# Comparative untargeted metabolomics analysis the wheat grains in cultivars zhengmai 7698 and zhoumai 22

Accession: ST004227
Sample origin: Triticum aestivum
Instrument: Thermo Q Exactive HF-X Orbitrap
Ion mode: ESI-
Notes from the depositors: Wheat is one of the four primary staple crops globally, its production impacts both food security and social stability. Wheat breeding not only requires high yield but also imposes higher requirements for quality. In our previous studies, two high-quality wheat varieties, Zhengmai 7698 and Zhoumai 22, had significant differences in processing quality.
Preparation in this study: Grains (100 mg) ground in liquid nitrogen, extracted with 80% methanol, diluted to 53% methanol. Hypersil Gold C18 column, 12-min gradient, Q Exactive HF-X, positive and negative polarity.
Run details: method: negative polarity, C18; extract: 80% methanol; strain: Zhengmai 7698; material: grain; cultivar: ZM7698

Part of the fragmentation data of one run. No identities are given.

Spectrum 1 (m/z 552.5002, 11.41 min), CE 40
main peaks, above 20% of base peak: m/z 300.9879 552.5005
other peaks, below 20%: m/z 54.9910 137.1163 255.2348 265.2213 296.2629 298.2786 310.2785 404.7391 501.2805

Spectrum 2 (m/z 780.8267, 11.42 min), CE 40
main peaks, above 20% of base peak: m/z 213.7705 213.7969 300.9733
other peaks, below 20%: m/z 57.0467 64.9521 67.0975 90.9067 112.8402 301.0129 461.7289 546.7112 556.6312

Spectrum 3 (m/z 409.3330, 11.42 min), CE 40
main peaks, above 20% of base peak: m/z 363.3635 365.3425
other peaks, below 20%: m/z 78.9581 99.9237 130.9833 152.9951 158.9790 272.9596 300.9670 301.0082 389.0053 391.3640

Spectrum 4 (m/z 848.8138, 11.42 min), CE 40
main peaks, above 20% of base peak: m/z 300.9615 301.0028 565.4883 610.1575 710.3956
other peaks, below 20%: m/z 60.0305 130.9493 141.1628

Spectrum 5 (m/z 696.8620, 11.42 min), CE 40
main peaks, above 20% of base peak: m/z 280.2389 300.9901
other peaks, below 20%: m/z 102.9401 152.9966 252.0812 279.2367

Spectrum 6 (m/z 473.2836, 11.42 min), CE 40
main peaks, above 20% of base peak: m/z 123.0439 214.9662 214.9926 473.2826
other peaks, below 20%: m/z 51.0667 81.0284 81.0339 107.9803 132.9800 200.8820 205.1618 221.7888 268.8716 300.9789 314.9923 354.2626

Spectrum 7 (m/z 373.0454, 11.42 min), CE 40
main peaks, above 20% of base peak: m/z 146.9602 174.9554 304.9142
other peaks, below 20%: m/z 118.9663 208.9776 225.0102 300.9891 357.0127 358.9971

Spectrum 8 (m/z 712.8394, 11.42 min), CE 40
main peaks, above 20% of base peak: m/z 214.2351 300.9961
other peaks, below 20%: m/z 51.0484 174.9567 304.9166

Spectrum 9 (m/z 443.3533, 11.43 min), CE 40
main peaks, above 20% of base peak: m/z 81.0334 102.9557 123.0441 443.3542
other peaks, below 20%: m/z 112.9859 146.9613 159.1732 170.9451 174.9573 238.9313 300.9858 305.1701 306.9230 307.2680

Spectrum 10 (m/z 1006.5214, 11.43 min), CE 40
main peaks, above 20% of base peak: m/z 76.8744 112.9854 300.9692 301.0131 506.6082 709.9556

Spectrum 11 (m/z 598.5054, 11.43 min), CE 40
main peaks, above 20% of base peak: m/z 174.9577 214.8623 300.9743 552.5081
other peaks, below 20%: m/z 129.0803 146.9617 214.8379 242.9477 278.2240 301.0134 442.4613

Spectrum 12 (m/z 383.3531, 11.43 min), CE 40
main peaks, above 20% of base peak: m/z 110.9748 150.9530 178.9501 178.9643 214.8263 214.8653 337.3506 383.3552
other peaks, below 20%: m/z 122.9593 214.9036 214.9352 246.9368 300.9990

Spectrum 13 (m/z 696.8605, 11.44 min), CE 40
main peaks, above 20% of base peak: m/z 214.0559 214.0817
other peaks, below 20%: m/z 78.9584 159.1187 228.1520 279.2361 280.2405 300.9780 301.0168 311.9852 374.3019

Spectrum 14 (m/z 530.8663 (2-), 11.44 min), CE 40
main peaks, above 20% of base peak: m/z 146.9398 146.9620 174.9557 190.9291 213.5922 213.6301 221.6647 242.9475 300.9979 310.9335
other peaks, below 20%: m/z 84.9660 90.8920 102.9486 150.4044 163.4451 186.1783 213.5623 213.6718 221.6859 267.7222 422.5932 615.7164 945.0776

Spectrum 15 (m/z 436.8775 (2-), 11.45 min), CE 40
main peaks, above 20% of base peak: m/z 136.9331 146.9623 164.9266 174.9557 213.7779 213.8035 232.9154 300.9081 300.9738
other peaks, below 20%: m/z 62.4403 62.4434 74.5588 99.6126 159.1962 185.7402 242.9459 306.9194 309.7213 393.3813 396.9951 679.7329 784.1464

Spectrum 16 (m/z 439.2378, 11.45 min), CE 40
main peaks, above 20% of base peak: m/z 301.0045 439.2380
other peaks, below 20%: m/z 118.9655 138.9294 146.9619 160.9772 166.9255 174.9575 234.9149 283.2868 294.9295 300.9626 304.9159 308.9104 409.2354

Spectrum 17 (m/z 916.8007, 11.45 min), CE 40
main peaks, above 20% of base peak: m/z 213.9392 213.9652 300.9756
other peaks, below 20%: m/z 78.8736 316.8213 426.0529 678.1442 767.4758

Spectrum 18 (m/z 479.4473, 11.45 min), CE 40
main peaks, above 20% of base peak: m/z 241.2193 253.2540 300.9730 301.0159 479.4528
other peaks, below 20%: m/z 57.0338 79.9565 206.8986 213.9297 268.7503 337.1886 351.2020

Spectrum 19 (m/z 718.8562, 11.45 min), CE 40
main peaks, above 20% of base peak: m/z 174.9569 255.2351 300.9787 709.6734

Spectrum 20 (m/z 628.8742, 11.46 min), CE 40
main peaks, above 20% of base peak: m/z 300.9821
other peaks, below 20%: m/z 63.0285 166.0918 171.1052

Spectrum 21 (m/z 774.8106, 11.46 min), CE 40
main peaks, above 20% of base peak: m/z 217.2538 300.9832
other peaks, below 20%: m/z 242.7220 293.2539 470.8185 639.1525

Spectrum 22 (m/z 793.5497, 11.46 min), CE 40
main peaks, above 20% of base peak: m/z 233.0412 279.2350 301.0012 316.0315 711.0231
other peaks, below 20%: m/z 122.9132 699.9944

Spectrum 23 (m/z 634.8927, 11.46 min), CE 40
main peaks, above 20% of base peak: m/z 300.9710 301.0121 301.0321 472.8378

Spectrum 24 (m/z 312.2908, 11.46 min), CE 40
main peaks, above 20% of base peak: m/z 146.9602 147.9635 174.9555 175.9588 312.2919
other peaks, below 20%: m/z 57.0780 66.0938 118.9662 148.9663 176.9606 243.9495 300.9608 301.0019

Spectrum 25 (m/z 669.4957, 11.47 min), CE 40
main peaks, above 20% of base peak: m/z 273.0172 283.9439 300.9870 455.5456
other peaks, below 20%: m/z 56.9413

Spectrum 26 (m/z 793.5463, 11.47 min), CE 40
main peaks, above 20% of base peak: m/z 105.0852 108.8957 132.0359 279.2369 300.9305 300.9953 338.2344

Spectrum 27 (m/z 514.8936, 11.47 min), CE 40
main peaks, above 20% of base peak: m/z 146.9602 174.9554 242.9434
other peaks, below 20%: m/z 174.9308 300.9728 310.9314 378.9240

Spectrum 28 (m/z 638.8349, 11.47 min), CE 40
main peaks, above 20% of base peak: m/z 146.9614 174.9570 300.9816 434.8774
other peaks, below 20%: m/z 134.0410 456.9089 531.4725

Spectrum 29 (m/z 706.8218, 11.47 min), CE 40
main peaks, above 20% of base peak: m/z 156.8713 159.1598 300.9701 301.0118

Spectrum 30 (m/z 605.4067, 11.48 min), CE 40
main peaks, above 20% of base peak: m/z 301.0022
other peaks, below 20%: m/z 136.0637 419.2659 509.8866 582.3195

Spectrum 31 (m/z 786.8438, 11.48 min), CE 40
main peaks, above 20% of base peak: m/z 300.9775 711.2575
other peaks, below 20%: m/z 83.1135 164.0655 225.0758 282.9577 322.1267 466.2668 506.6978 690.7718

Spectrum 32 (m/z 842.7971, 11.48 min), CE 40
main peaks, above 20% of base peak: m/z 300.9733 301.0166 711.4965
other peaks, below 20%: m/z 152.9864 161.9258 312.8284 330.9731 785.6715

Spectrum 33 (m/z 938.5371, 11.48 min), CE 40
main peaks, above 20% of base peak: m/z 112.9853 300.9879 819.6009
other peaks, below 20%: m/z 91.0809 224.0875 350.2650 352.0802 527.1500

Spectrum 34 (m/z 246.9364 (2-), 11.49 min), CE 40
main peaks, above 20% of base peak: m/z 116.9274 150.9531 178.9481
other peaks, below 20%: m/z 62.4806 65.8892 76.6241 83.4849 96.1894 110.9758 122.9595 172.8866 178.9942 199.0010 200.8833 206.9895 226.9967 272.9732 300.9670 301.0094 351.5400 384.2806

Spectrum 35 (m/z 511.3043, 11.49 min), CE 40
main peaks, above 20% of base peak: m/z 102.9566 146.9605 152.9966 174.9555 176.9617 283.2643 301.0095 304.9174 306.9164 511.3047
other peaks, below 20%: m/z 78.9582 148.9659 238.9357 251.3131 300.9672 312.9074

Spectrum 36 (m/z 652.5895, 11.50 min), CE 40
main peaks, above 20% of base peak: m/z 300.9982 309.3215 652.5896
other peaks, below 20%: m/z 355.3240 386.0162 461.0157 536.1685

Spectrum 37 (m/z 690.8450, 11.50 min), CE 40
main peaks, above 20% of base peak: m/z 300.9654 301.0068 537.7718 644.3082

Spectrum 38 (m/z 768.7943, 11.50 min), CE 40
main peaks, above 20% of base peak: m/z 73.8961 101.9259 279.2344 300.9423 301.0001 308.6825 709.3664

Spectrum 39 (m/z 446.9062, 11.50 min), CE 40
main peaks, above 20% of base peak: m/z 146.9603 174.9554 242.9434
other peaks, below 20%: m/z 118.9651 174.9307 300.9843 310.9314

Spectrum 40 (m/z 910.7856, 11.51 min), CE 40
main peaks, above 20% of base peak: m/z 215.8396 300.9356 300.9959 641.7748
other peaks, below 20%: m/z 331.3562

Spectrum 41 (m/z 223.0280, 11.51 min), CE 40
main peaks, above 20% of base peak: m/z 223.0281
other peaks, below 20%: m/z 74.9896 93.0003 149.0087 194.9055 202.9955 206.9967 215.0979 215.1249

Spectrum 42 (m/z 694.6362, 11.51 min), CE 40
main peaks, above 20% of base peak: m/z 300.9632 301.0041 351.3645 694.6358
other peaks, below 20%: m/z 73.0290 253.2213 369.0182 397.3742 465.1349 552.5068 605.8286 643.6487 682.1607

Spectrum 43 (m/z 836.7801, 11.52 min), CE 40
main peaks, above 20% of base peak: m/z 216.9585 216.9849 246.9193 300.9762 301.0111 682.2811
other peaks, below 20%: m/z 81.0582 457.0130 648.8782

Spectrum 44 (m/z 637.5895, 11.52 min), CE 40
main peaks, above 20% of base peak: m/z 301.0067 420.7539 427.9356
other peaks, below 20%: m/z 64.9050 92.1110

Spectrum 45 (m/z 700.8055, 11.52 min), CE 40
main peaks, above 20% of base peak: m/z 146.9620 174.9573 289.9668 300.9885 304.9171 349.2553 429.3385

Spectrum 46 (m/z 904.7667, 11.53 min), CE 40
main peaks, above 20% of base peak: m/z 113.9151 289.1154 300.9759 301.0185

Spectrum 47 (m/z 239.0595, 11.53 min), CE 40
main peaks, above 20% of base peak: m/z 223.0280
other peaks, below 20%: m/z 74.9896 91.0209 102.9557 149.0104 206.9971 222.9943 239.0582

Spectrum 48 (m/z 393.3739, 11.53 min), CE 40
main peaks, above 20% of base peak: m/z 300.9999 393.3746
other peaks, below 20%: m/z 119.0832 132.9797 146.9621 174.9570 180.9233 262.9405 278.9147 297.8461 322.8910 324.9691

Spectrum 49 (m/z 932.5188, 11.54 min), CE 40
main peaks, above 20% of base peak: m/z 300.9764 301.0178 710.1329
other peaks, below 20%: m/z 81.0683 159.0685 172.1901 198.2546 757.8206 847.3510

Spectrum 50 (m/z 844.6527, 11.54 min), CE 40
main peaks, above 20% of base peak: m/z 300.9920
other peaks, below 20%: m/z 67.9364 82.9649 83.8714 130.8250 216.0936 234.2398

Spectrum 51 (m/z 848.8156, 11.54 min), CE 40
main peaks, above 20% of base peak: m/z 300.9954 711.3581
other peaks, below 20%: m/z 221.1195 327.3018 347.2666
